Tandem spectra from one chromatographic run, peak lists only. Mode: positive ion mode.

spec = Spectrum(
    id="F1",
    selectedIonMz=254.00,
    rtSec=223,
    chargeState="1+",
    mz=[91.0548, 79.0565, 67.0563, 93.0707, 81.0706, 95.0862, 133.1008, 105.0702, 119.0869, 107.0883],
    RelativeIntensity=[1000, 895, 874, 681, 651, 648, 433, 428, 426, 406]
)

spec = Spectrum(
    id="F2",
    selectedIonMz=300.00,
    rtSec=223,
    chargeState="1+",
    mz=[280.2245, 282.2457, 281.2246, 95.0817, 81.0721, 182.1300, 98.0984, 244.1342, 55.0539, 126.1273],
    RelativeIntensity=[1000, 538, 349, 303, 267, 259, 228, 203, 163, 144]
)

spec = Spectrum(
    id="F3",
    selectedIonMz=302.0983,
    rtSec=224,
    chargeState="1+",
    mz=[43.0573, 95.0820, 266.2330, 79.0542, 284.2573, 80.0604, 93.0681, 106.0866, 147.0776, 168.9573],
    RelativeIntensity=[1000, 883, 623, 559, 501, 323, 321, 304, 296, 289]
)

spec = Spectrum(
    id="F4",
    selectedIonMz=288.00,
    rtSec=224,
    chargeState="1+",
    mz=[81.0681, 55.0542, 69.0731, 269.2625, 251.2587, 56.0578, 57.0327, 41.0387, 58.0705, 43.0194],
    RelativeIntensity=[1000, 980, 918, 832, 741, 712, 560, 544, 537, 503]
)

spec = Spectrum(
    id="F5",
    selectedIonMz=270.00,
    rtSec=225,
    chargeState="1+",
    mz=[252.1980, 91.0539, 133.1006, 79.0564, 119.0870, 67.0537, 128.0611, 95.0853, 81.0702, 131.0864],
    RelativeIntensity=[1000, 633, 619, 563, 487, 487, 418, 392, 354, 349]
)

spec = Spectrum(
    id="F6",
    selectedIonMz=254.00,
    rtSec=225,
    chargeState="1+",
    mz=[79.0552, 81.0715, 93.0697, 91.0554, 95.0860, 67.0555, 121.1005, 105.0688, 119.0845, 133.1014],
    RelativeIntensity=[1000, 884, 776, 650, 616, 553, 415, 354, 352, 320]
)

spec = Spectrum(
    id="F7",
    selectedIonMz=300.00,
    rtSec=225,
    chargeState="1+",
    mz=[280.2287, 182.1283, 168.1422, 282.2521, 296.2227, 236.2122, 106.9534, 124.1117, 119.0909, 264.2305],
    RelativeIntensity=[1000, 345, 169, 150, 114, 111, 109, 107, 107, 101]
)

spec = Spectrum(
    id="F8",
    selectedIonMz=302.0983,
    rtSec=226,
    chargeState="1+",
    mz=[284.2578, 98.0955, 153.1453, 175.1467, 83.0759, 95.0824, 79.0564, 107.0860, 109.1014, 79.0743],
    RelativeIntensity=[1000, 742, 626, 380, 369, 336, 272, 217, 192, 144]
)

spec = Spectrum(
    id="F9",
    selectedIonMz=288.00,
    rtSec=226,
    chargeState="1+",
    mz=[86.0701, 71.0505, 67.0543, 97.1024, 55.0565, 68.0563, 69.0667, 91.0523, 250.1388, 145.0467],
    RelativeIntensity=[1000, 995, 983, 972, 587, 559, 505, 455, 453, 372]
)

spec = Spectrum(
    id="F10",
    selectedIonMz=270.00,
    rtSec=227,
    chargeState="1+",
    mz=[91.0560, 93.0715, 107.0852, 81.0665, 121.1016, 119.0867, 123.1191, 95.0847, 94.0694, 111.1028],
    RelativeIntensity=[1000, 530, 489, 376, 341, 331, 237, 233, 225, 175]
)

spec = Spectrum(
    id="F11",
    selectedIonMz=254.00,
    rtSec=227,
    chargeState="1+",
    mz=[81.0715, 67.0551, 91.0566, 93.0709, 95.0859, 79.0547, 105.0723, 121.1004, 55.0541, 119.0854],
    RelativeIntensity=[1000, 853, 736, 680, 604, 512, 507, 490, 354, 354]
)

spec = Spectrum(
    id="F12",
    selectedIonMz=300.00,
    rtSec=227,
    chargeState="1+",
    mz=[280.2279, 282.2461, 152.1419, 182.1250, 45.0543, 69.0689, 71.0881, 127.1052, 281.2440, 294.2732],
    RelativeIntensity=[1000, 773, 229, 227, 146, 146, 137, 131, 130, 127]
)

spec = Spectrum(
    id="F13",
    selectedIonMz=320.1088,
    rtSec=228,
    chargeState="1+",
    mz=[91.0523, 182.1171, 302.2224, 183.8886, 182.1824],
    RelativeIntensity=[1000, 384, 190, 68, 47]
)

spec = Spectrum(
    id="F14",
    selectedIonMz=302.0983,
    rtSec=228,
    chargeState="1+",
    mz=[83.0832, 183.1389, 81.0716, 252.1803, 286.2010, 123.0639],
    RelativeIntensity=[1000, 977, 760, 693, 106, 79]
)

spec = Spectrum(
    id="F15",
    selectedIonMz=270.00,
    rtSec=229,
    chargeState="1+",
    mz=[81.0693, 107.0858, 96.0855, 252.2010, 70.0632, 180.1785, 147.1246, 83.0911, 84.0791, 69.0746],
    RelativeIntensity=[1000, 791, 692, 668, 629, 614, 613, 572, 537, 529]
)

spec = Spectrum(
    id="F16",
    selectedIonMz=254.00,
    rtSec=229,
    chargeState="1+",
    mz=[79.0544, 95.0872, 81.0694, 91.0548, 67.0560, 93.0705, 105.0728, 107.0869, 109.1020, 131.0832],
    RelativeIntensity=[1000, 941, 806, 806, 765, 699, 522, 456, 441, 411]
)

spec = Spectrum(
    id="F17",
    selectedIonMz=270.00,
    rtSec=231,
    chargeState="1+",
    mz=[252.2027, 79.0508, 91.0543, 55.0554, 93.0694, 110.0950, 129.0760, 107.0443, 166.1230, 85.0629],
    RelativeIntensity=[1000, 936, 791, 711, 705, 662, 638, 433, 404, 327]
)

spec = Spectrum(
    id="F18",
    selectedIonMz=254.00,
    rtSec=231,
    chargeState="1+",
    mz=[93.0710, 67.0558, 107.0861, 79.0549, 95.0857, 91.0565, 55.0564, 81.0695, 84.0831, 121.1005],
    RelativeIntensity=[1000, 966, 911, 909, 834, 790, 680, 542, 428, 426]
)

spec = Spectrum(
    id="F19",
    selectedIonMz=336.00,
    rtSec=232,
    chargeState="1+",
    mz=[91.0547, 58.0683, 92.0615, 69.0704, 228.2339],
    RelativeIntensity=[1000, 209, 120, 102, 87]
)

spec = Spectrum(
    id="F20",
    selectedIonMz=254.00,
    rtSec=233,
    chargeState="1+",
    mz=[67.0550, 91.0551, 79.0545, 81.0707, 55.0555, 95.0873, 105.0695, 93.0713, 121.0990, 84.0798],
    RelativeIntensity=[1000, 862, 594, 591, 571, 496, 436, 334, 259, 234]
)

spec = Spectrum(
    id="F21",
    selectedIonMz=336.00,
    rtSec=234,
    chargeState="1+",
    mz=[91.0558, 58.0682, 45.0345, 89.0632, 81.0713, 154.0280, 81.1057],
    RelativeIntensity=[1000, 716, 334, 230, 135, 46, 22]
)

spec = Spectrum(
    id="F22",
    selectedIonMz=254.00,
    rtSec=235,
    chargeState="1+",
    mz=[84.0789, 67.0542, 91.0537, 79.0551, 105.0742, 83.0460, 69.0713, 56.0536, 107.0879, 119.0847],
    RelativeIntensity=[1000, 971, 699, 574, 356, 351, 348, 335, 311, 295]
)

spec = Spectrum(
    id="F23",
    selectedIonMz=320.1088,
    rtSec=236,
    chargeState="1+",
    mz=[91.0553, 228.2098, 58.0755, 45.9110, 318.0738, 189.0013, 91.1169, 174.1305],
    RelativeIntensity=[1000, 391, 368, 168, 158, 134, 93, 88]
)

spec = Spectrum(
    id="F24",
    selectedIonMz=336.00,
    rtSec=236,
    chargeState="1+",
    mz=[91.0547, 58.0670, 244.2279, 43.0207, 65.0393, 91.9789, 45.0394],
    RelativeIntensity=[1000, 451, 143, 105, 95, 29, 23]
)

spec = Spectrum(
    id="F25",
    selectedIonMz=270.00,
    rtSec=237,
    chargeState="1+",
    mz=[224.1999, 55.0576, 81.0693, 67.0572, 86.0953, 252.1851, 119.0853, 70.0642, 225.1270, 58.0672],
    RelativeIntensity=[1000, 440, 326, 272, 232, 229, 214, 111, 70, 63]
)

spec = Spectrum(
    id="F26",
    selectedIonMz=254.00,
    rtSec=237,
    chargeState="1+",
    mz=[55.0540, 131.0895, 106.0695, 167.1220, 43.0189, 133.1009, 112.1076, 81.0331, 93.0701, 57.0686],
    RelativeIntensity=[1000, 669, 546, 543, 521, 469, 413, 396, 362, 307]
)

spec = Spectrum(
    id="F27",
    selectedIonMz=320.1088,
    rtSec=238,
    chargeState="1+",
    mz=[91.0548, 58.0645, 228.2291, 45.0360, 91.1171, 228.1873, 45.0547, 68.8789, 242.7244, 256.7502],
    RelativeIntensity=[1000, 492, 370, 145, 69, 64, 57, 39, 36, 35]
)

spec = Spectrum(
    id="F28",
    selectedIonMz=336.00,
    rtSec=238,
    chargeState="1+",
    mz=[91.0546, 58.0666, 45.0326, 94.0643, 67.0511, 244.2240, 93.8560, 94.0882, 262.2022],
    RelativeIntensity=[1000, 289, 109, 81, 42, 41, 34, 32, 22]
)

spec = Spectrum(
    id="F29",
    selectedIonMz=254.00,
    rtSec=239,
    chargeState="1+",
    mz=[93.0678, 79.0557, 196.1013, 67.0542, 95.0845, 131.0876, 82.0669, 81.0754, 65.0373, 105.0761],
    RelativeIntensity=[1000, 954, 629, 547, 455, 419, 365, 350, 289, 273]
)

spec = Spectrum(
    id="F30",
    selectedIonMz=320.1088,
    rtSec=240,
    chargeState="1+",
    mz=[91.0558, 302.2905, 228.2303, 210.2202, 288.2939, 228.2739],
    RelativeIntensity=[1000, 213, 118, 65, 31, 29]
)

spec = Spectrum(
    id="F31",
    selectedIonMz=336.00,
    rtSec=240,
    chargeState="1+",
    mz=[91.0555, 58.0666, 136.1051, 244.2285, 152.1432, 44.9968, 229.9024, 91.9281, 45.0157],
    RelativeIntensity=[1000, 872, 421, 196, 146, 79, 63, 47, 32]
)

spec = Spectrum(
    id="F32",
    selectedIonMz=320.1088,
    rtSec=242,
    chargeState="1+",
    mz=[91.0563, 228.2304, 302.2874, 227.2173, 184.2081, 91.1061, 125.9797],
    RelativeIntensity=[1000, 667, 532, 453, 446, 174, 71]
)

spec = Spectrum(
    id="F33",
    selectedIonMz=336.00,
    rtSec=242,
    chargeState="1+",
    mz=[58.0680, 91.0539, 244.2246, 184.1923, 226.2135, 59.0524, 64.9720, 184.2335],
    RelativeIntensity=[1000, 871, 568, 211, 151, 103, 65, 51]
)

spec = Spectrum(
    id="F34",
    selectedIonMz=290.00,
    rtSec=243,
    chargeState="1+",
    mz=[93.0727, 81.0672, 105.0668, 184.1109, 56.0538, 196.1096, 122.0959, 41.0362, 136.1109, 67.0561],
    RelativeIntensity=[1000, 875, 571, 563, 447, 388, 380, 373, 330, 303]
)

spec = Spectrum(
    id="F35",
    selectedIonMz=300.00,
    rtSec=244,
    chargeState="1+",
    mz=[268.2636, 152.1376, 71.0858, 43.0174, 168.1333, 87.0947, 153.1403, 294.2095, 85.1086, 256.1812],
    RelativeIntensity=[1000, 383, 262, 240, 221, 170, 151, 115, 106, 105]
)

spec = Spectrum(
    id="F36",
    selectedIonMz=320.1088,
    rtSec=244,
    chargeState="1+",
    mz=[91.0528, 58.0679, 228.2302, 91.1195, 132.0082, 228.8501],
    RelativeIntensity=[1000, 356, 290, 36, 31, 27]
)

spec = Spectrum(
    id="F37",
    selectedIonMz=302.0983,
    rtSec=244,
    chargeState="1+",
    mz=[284.2269, 286.0351, 263.8991, 125.9338, 174.1322, 147.1018],
    RelativeIntensity=[1000, 423, 257, 255, 252, 238]
)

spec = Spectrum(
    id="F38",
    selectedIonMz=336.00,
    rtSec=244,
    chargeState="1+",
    mz=[58.0662, 91.0570, 89.0552, 57.0328, 45.0314, 57.0577],
    RelativeIntensity=[1000, 362, 317, 186, 98, 29]
)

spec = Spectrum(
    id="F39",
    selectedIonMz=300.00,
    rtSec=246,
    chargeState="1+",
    mz=[268.2665, 72.0814, 130.0721, 269.2662, 71.0860, 165.1507, 152.1480, 57.0713, 273.1589, 132.1100],
    RelativeIntensity=[1000, 708, 443, 378, 354, 254, 190, 182, 170, 163]
)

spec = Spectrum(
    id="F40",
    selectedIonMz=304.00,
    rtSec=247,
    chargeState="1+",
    mz=[91.0543, 214.0156, 124.1084, 105.0366, 214.0407, 134.0903, 82.0695, 105.0749, 214.1010],
    RelativeIntensity=[1000, 156, 140, 131, 114, 112, 87, 43, 38]
)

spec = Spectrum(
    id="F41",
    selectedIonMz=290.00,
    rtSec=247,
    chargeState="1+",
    mz=[234.1913, 55.0550, 138.1260, 95.0702, 91.0534, 82.0618, 141.0713, 105.0728, 81.0677, 86.0943],
    RelativeIntensity=[1000, 789, 746, 653, 532, 469, 467, 453, 408, 401]
)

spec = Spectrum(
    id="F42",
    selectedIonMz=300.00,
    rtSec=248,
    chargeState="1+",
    mz=[268.2654, 269.2647, 152.1437, 236.1607, 51.0221, 115.0932, 81.0689, 294.2755, 93.0689, 107.0854],
    RelativeIntensity=[1000, 447, 270, 260, 241, 165, 163, 141, 126, 118]
)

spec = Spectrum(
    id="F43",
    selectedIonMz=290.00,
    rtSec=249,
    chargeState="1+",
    mz=[91.0549, 174.1306, 77.0381, 93.0705, 124.1108, 232.9445, 91.1114, 41.0408],
    RelativeIntensity=[1000, 863, 695, 559, 523, 102, 81, 73]
)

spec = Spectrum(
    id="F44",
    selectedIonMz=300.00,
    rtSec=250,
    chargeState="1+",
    mz=[268.2658, 123.1190, 255.2221, 255.1755, 180.1437, 96.0776, 121.1008, 57.0679, 86.1044, 199.1076],
    RelativeIntensity=[1000, 588, 411, 370, 329, 316, 285, 235, 216, 179]
)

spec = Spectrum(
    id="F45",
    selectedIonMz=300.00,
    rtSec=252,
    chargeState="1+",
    mz=[268.2624, 152.1438, 123.0775, 87.0405, 269.2666, 269.0854, 257.2141, 238.1915, 212.0252, 52.8934],
    RelativeIntensity=[1000, 428, 338, 334, 167, 146, 127, 116, 109, 107]
)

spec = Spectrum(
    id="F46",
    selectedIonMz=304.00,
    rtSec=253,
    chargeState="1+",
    mz=[91.0531, 58.0668, 212.2373, 212.2642, 120.0843, 154.0852],
    RelativeIntensity=[1000, 478, 236, 162, 156, 24]
)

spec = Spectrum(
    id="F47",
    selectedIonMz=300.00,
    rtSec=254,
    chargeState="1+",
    mz=[268.2645, 269.2738, 255.2371, 97.1057, 270.2708, 103.1201, 170.1435, 112.1146, 255.1358, 160.0788],
    RelativeIntensity=[1000, 476, 223, 201, 194, 193, 180, 158, 156, 147]
)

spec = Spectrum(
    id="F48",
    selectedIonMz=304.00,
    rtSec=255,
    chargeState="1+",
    mz=[91.0577, 58.0640, 212.2294, 145.1709, 91.1069],
    RelativeIntensity=[1000, 534, 147, 71, 61]
)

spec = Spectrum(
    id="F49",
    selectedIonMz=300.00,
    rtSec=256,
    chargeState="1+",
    mz=[268.2602, 152.1393, 153.1399, 255.2334, 221.0746, 178.1217, 43.0524, 269.2624, 212.1403, 256.0727],
    RelativeIntensity=[1000, 335, 281, 167, 124, 107, 100, 100, 98, 88]
)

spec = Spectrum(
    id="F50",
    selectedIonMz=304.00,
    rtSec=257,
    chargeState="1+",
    mz=[91.0551, 58.0683, 212.2340, 213.1376],
    RelativeIntensity=[1000, 917, 452, 23]
)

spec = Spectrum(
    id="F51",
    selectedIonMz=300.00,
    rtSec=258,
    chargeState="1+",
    mz=[268.2643, 255.2272, 167.0872, 81.0688, 203.1114, 110.0707, 192.0796, 284.2136, 256.1996, 223.1787],
    RelativeIntensity=[1000, 554, 149, 144, 115, 113, 110, 109, 84, 57]
)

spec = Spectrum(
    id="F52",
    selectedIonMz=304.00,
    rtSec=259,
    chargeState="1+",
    mz=[91.0553, 58.0651, 43.0538, 212.2337, 59.9905],
    RelativeIntensity=[1000, 263, 135, 124, 28]
)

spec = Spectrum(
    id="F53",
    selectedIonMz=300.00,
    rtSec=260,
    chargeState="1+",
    mz=[57.0711, 180.0719, 152.1477, 211.1949, 268.2661, 185.1192, 146.1010, 239.0957, 187.0917, 269.2657],
    RelativeIntensity=[1000, 739, 737, 712, 710, 646, 402, 338, 309, 214]
)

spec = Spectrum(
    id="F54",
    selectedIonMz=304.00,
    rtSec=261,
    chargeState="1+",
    mz=[91.0540, 58.0660, 212.2358, 252.7727, 213.0784],
    RelativeIntensity=[1000, 816, 250, 32, 29]
)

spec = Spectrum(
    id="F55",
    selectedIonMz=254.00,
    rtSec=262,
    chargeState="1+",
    mz=[79.0539, 42.0396, 236.1591, 57.0329, 55.0546, 119.0881, 181.0818, 159.1151],
    RelativeIntensity=[1000, 696, 579, 461, 427, 287, 175, 58]
)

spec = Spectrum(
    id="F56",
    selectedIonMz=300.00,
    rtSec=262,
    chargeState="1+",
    mz=[152.1419, 268.2682, 269.2655, 162.0998, 294.1834, 283.2763, 254.1712, 220.1583, 55.0518, 255.2361],
    RelativeIntensity=[1000, 563, 290, 245, 203, 185, 171, 152, 134, 130]
)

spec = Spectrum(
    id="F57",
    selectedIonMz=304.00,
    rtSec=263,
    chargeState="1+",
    mz=[91.0568, 212.2386, 58.0684, 213.1789],
    RelativeIntensity=[1000, 136, 56, 23]
)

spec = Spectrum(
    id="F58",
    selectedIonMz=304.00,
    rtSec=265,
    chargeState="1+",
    mz=[91.0574, 58.0658, 212.2427, 69.0679, 65.0388, 232.0166],
    RelativeIntensity=[1000, 925, 403, 100, 43, 41]
)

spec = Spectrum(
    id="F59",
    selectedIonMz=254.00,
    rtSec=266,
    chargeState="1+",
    mz=[105.0711, 70.0642, 91.0555, 131.0838, 82.0631, 44.0470, 153.0080, 71.0508, 237.1766, 93.0686],
    RelativeIntensity=[1000, 513, 432, 378, 341, 248, 107, 92, 91, 78]
)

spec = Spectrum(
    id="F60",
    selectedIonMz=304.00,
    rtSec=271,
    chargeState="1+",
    mz=[91.0550, 43.0183, 59.9291, 43.0429, 236.0774],
    RelativeIntensity=[1000, 396, 104, 83, 48]
)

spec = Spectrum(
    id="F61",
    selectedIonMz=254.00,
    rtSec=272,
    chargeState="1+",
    mz=[91.0534, 69.0678, 236.1988, 70.0654, 93.0707, 56.0514, 105.0732, 110.0944, 237.0780, 95.0841],
    RelativeIntensity=[1000, 907, 829, 753, 729, 370, 317, 271, 211, 209]
)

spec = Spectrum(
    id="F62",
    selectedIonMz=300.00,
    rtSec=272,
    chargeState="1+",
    mz=[255.0924, 152.1364, 140.1053, 57.0707, 268.2641, 46.0671, 284.2580, 295.1740, 268.2960, 152.2001],
    RelativeIntensity=[1000, 837, 769, 317, 303, 282, 207, 192, 166, 105]
)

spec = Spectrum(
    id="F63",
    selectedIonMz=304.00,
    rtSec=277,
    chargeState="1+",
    mz=[91.0550, 58.0690, 175.1180, 58.0858, 212.2529, 175.1823],
    RelativeIntensity=[1000, 221, 220, 121, 70, 45]
)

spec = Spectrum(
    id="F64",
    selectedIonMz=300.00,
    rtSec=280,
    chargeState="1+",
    mz=[107.0544, 59.0601, 57.0334, 86.1026, 87.0476, 272.0705, 83.0863, 95.0791, 233.1701, 161.0962],
    RelativeIntensity=[1000, 816, 812, 784, 696, 589, 561, 431, 386, 285]
)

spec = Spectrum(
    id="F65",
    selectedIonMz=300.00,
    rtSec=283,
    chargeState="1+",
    mz=[72.0807, 97.1046, 200.1061, 95.0868, 268.2570, 71.0866, 268.3205],
    RelativeIntensity=[1000, 135, 126, 105, 89, 45, 38]
)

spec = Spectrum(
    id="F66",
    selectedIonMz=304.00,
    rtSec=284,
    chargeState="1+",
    mz=[58.0652, 91.0563, 187.1198, 91.9346, 91.1136],
    RelativeIntensity=[1000, 625, 277, 121, 47]
)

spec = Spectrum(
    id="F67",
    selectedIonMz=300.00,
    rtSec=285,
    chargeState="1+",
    mz=[60.0785, 46.0654, 157.0954, 100.1048, 195.0914, 57.0689, 215.0835, 192.9853, 268.2863, 152.1488],
    RelativeIntensity=[1000, 940, 664, 393, 309, 272, 249, 176, 174, 96]
)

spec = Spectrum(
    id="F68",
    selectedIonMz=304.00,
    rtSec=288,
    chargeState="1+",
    mz=[91.0546, 58.0666, 58.0864, 168.2045],
    RelativeIntensity=[1000, 517, 122, 83]
)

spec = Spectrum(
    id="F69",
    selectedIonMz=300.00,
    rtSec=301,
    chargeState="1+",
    mz=[67.0578, 81.0721, 69.0714, 255.2286, 86.1007, 78.9558, 89.0162, 100.1091, 95.0843, 57.0667],
    RelativeIntensity=[1000, 504, 361, 322, 317, 309, 295, 280, 226, 183]
)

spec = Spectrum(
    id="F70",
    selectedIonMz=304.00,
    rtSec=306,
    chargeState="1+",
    mz=[91.0538, 58.0659, 159.9917, 180.1986, 202.0999, 91.1224],
    RelativeIntensity=[1000, 386, 133, 52, 47, 32]
)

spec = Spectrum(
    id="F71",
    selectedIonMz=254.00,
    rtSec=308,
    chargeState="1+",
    mz=[107.0878, 93.0668, 218.1927, 67.0594, 86.0958, 121.1013, 93.1034],
    RelativeIntensity=[1000, 468, 289, 274, 204, 166, 101]
)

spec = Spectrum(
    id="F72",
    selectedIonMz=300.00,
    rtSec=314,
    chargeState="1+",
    mz=[84.0470, 187.1082, 234.2237, 172.1101, 123.0438, 177.0563, 209.1164, 69.0698, 84.9142, 223.2802],
    RelativeIntensity=[1000, 681, 525, 519, 443, 300, 292, 280, 199, 92]
)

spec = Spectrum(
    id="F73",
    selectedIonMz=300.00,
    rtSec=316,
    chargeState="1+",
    mz=[196.1718, 182.1237, 154.1126, 123.1198, 209.1160, 212.1896, 268.2206, 187.1557, 249.1788],
    RelativeIntensity=[1000, 862, 724, 568, 497, 337, 308, 306, 297]
)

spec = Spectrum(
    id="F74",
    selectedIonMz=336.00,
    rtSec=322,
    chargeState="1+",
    mz=[45.0352, 184.0762, 149.9380, 42.9375],
    RelativeIntensity=[1000, 221, 117, 59]
)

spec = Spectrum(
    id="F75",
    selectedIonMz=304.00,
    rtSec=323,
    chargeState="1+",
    mz=[91.0546, 58.0651, 71.0837, 212.2310, 71.1030],
    RelativeIntensity=[1000, 303, 271, 115, 98]
)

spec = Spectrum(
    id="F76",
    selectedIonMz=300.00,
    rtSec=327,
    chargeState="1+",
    mz=[108.0421, 110.0534, 100.1126, 93.0638, 271.0680, 270.1800, 210.2644, 110.0895, 121.0915],
    RelativeIntensity=[1000, 701, 510, 474, 394, 224, 196, 128, 126]
)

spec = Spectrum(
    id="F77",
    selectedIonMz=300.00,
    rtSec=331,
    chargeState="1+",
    mz=[91.0544, 46.0694, 113.0746, 135.0362, 121.0963, 103.1329, 43.0160, 100.1136, 84.9092, 59.0593],
    RelativeIntensity=[1000, 609, 522, 440, 427, 424, 396, 315, 298, 183]
)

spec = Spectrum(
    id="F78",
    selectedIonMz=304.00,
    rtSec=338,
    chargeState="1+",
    mz=[91.0525, 212.2450, 146.1030, 85.0397],
    RelativeIntensity=[1000, 308, 206, 173]
)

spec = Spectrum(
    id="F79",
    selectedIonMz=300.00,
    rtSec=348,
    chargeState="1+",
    mz=[60.0823, 59.0607, 220.1788, 57.0695, 138.1352, 69.0661, 96.9832, 188.0339, 86.0954, 180.0983],
    RelativeIntensity=[1000, 645, 610, 542, 478, 328, 316, 225, 221, 219]
)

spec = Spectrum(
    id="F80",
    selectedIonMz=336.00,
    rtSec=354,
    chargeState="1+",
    mz=[45.0348, 85.1055, 133.0990, 157.0442, 57.0752, 263.0921, 45.0098],
    RelativeIntensity=[1000, 310, 138, 131, 90, 69, 43]
)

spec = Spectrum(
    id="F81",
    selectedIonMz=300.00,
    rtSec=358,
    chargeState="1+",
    mz=[255.2391, 100.1135, 211.1285, 256.1019, 81.0690, 280.2149, 287.1278, 255.2882, 85.0965, 296.8339],
    RelativeIntensity=[1000, 974, 865, 376, 369, 364, 340, 252, 220, 125]
)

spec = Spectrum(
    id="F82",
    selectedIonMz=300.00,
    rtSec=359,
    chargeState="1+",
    mz=[57.0713, 46.0656, 110.0706, 120.0890, 149.1357, 180.1826, 206.0184, 152.1452, 158.1458, 137.1311],
    RelativeIntensity=[1000, 505, 403, 383, 358, 332, 291, 291, 171, 162]
)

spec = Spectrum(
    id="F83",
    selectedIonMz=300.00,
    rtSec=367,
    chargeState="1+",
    mz=[137.1311, 67.0597, 43.0505, 151.1483, 212.1422, 111.1184, 109.0659, 257.2456, 89.0579, 212.1982],
    RelativeIntensity=[1000, 878, 867, 525, 510, 459, 394, 367, 259, 254]
)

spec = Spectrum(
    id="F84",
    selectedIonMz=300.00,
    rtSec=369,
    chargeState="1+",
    mz=[71.0854, 60.0847, 141.0995, 88.0254, 277.2047, 95.0867, 59.0483, 135.0427, 169.1243, 87.0450],
    RelativeIntensity=[1000, 884, 616, 578, 564, 429, 404, 287, 278, 253]
)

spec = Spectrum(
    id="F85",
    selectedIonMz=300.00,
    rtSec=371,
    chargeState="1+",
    mz=[100.1095, 71.0853, 213.0827, 86.0978, 135.0430, 127.0806, 196.0470, 207.2028, 289.2199, 273.1165],
    RelativeIntensity=[1000, 991, 761, 722, 696, 245, 224, 219, 212, 209]
)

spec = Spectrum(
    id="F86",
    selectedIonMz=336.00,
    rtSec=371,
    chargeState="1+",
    mz=[45.0368, 43.0547, 89.0674, 74.0570, 57.0683, 45.0705],
    RelativeIntensity=[1000, 934, 441, 301, 191, 137]
)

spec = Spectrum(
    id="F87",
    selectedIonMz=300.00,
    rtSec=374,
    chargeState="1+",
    mz=[109.1028, 58.0698, 57.0671, 100.1164, 75.0509, 162.0502, 231.1792, 162.0936],
    RelativeIntensity=[1000, 468, 406, 334, 215, 179, 61, 56]
)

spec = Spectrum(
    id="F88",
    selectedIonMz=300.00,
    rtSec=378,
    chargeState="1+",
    mz=[129.0981, 89.0599, 57.0666, 71.0851, 88.0206, 112.1168, 284.0891, 124.1194, 113.0750, 272.0418],
    RelativeIntensity=[1000, 796, 713, 628, 618, 571, 373, 321, 201, 188]
)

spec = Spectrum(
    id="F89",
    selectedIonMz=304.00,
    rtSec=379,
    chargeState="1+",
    mz=[91.0585, 57.0735, 45.0331, 212.2358, 91.1035, 45.0533, 84.0454],
    RelativeIntensity=[1000, 569, 517, 348, 137, 118, 115]
)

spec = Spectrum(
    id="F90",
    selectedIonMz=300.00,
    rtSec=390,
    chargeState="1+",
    mz=[71.0837, 244.1702, 83.0891, 57.0737, 59.0633, 57.0325, 247.1662, 100.1127, 138.1281, 163.0917],
    RelativeIntensity=[1000, 717, 533, 492, 466, 448, 390, 356, 295, 289]
)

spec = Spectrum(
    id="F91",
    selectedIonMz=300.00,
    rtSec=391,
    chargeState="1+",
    mz=[100.1133, 70.0646, 146.0792, 149.0941, 71.0871, 211.1469],
    RelativeIntensity=[1000, 589, 367, 246, 150, 102]
)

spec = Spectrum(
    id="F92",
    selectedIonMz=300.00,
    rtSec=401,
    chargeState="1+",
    mz=[81.0722, 125.0909, 101.0585, 133.0949, 57.0687, 154.1352, 69.0707, 81.1174, 204.0123],
    RelativeIntensity=[1000, 969, 931, 891, 490, 450, 361, 125, 91]
)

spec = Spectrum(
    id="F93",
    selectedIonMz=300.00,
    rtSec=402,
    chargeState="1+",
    mz=[57.0711, 83.0862, 155.0834, 198.2246, 95.0911, 152.1079, 86.0972, 59.0605, 213.1722, 121.1035],
    RelativeIntensity=[1000, 735, 450, 434, 429, 396, 390, 344, 317, 210]
)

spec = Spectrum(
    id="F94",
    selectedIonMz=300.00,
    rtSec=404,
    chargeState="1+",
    mz=[83.0806, 59.0598, 234.0177, 295.1919, 116.0714, 109.1056, 185.1286, 147.1227, 230.8211],
    RelativeIntensity=[1000, 610, 538, 529, 287, 280, 201, 160, 125]
)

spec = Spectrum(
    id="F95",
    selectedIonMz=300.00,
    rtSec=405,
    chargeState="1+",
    mz=[97.1027, 83.0844, 69.0710, 109.1036, 87.0481, 161.0940, 135.1131, 70.0630, 88.0229, 97.0272],
    RelativeIntensity=[1000, 974, 865, 811, 403, 342, 333, 307, 305, 294]
)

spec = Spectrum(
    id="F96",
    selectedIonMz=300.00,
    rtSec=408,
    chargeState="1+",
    mz=[161.1011, 244.1666, 60.0817, 281.2302, 86.0992, 142.1531, 110.0683, 85.1010, 86.1233, 147.1131],
    RelativeIntensity=[1000, 993, 783, 666, 526, 504, 408, 356, 163, 152]
)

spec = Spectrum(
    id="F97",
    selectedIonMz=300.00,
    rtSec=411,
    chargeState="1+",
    mz=[136.0428, 59.0553, 84.0814, 67.0538, 86.0941, 109.8943, 270.7254, 165.1537, 59.0778, 83.0854],
    RelativeIntensity=[1000, 843, 664, 637, 364, 288, 282, 267, 235, 208]
)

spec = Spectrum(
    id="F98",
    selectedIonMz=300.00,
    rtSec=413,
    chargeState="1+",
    mz=[70.0644, 125.0916, 137.1359, 109.0953, 169.0958, 295.2415, 100.0788, 45.0341, 161.1013, 95.0872],
    RelativeIntensity=[1000, 872, 737, 704, 527, 524, 487, 460, 295, 280]
)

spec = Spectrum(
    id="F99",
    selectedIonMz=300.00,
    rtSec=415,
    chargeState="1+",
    mz=[69.0658, 134.0934, 219.1067, 123.1205, 59.0682, 164.1526, 57.0695, 278.7162, 89.0952, 123.1584],
    RelativeIntensity=[1000, 860, 698, 663, 503, 434, 411, 274, 256, 139]
)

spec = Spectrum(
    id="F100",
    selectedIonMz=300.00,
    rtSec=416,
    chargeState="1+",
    mz=[55.0558, 75.0552, 138.1341, 109.0244, 268.2647, 139.0760, 102.0869, 70.0735, 85.0654, 191.0935],
    RelativeIntensity=[1000, 950, 752, 565, 504, 433, 383, 236, 233, 163]
)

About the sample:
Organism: Colostethus imbricolus
Acquired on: 6520 Quadrupole Time-of-Flight LC/MS
Preparation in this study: Frog skins extracted in MeOH, dried, reconstituted in acidified MeOH/H2O (80:20), ultrasonicated, centrifuged. Agilent Zorbax SB-CN column, 30 or 20 min gradient, ACN/water with formic acid and ammonium formate, ESI positive Q-TOF 6520, m/z 20-400.
Study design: Skin extracts of the poison frog Colostethus imbricolus were analysed by LC-QTOF on an SB-CN column to test for tetrodotoxin (TTX) and its analogues, using a TTX standard as reference. Runs cover pooled skins, arm and leg sections of one frog, and TTX standards with two gradient methods.
Material: skin
Method: 20 min gradient
Data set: Colostethus imbricolus - SBCN column
MassIVE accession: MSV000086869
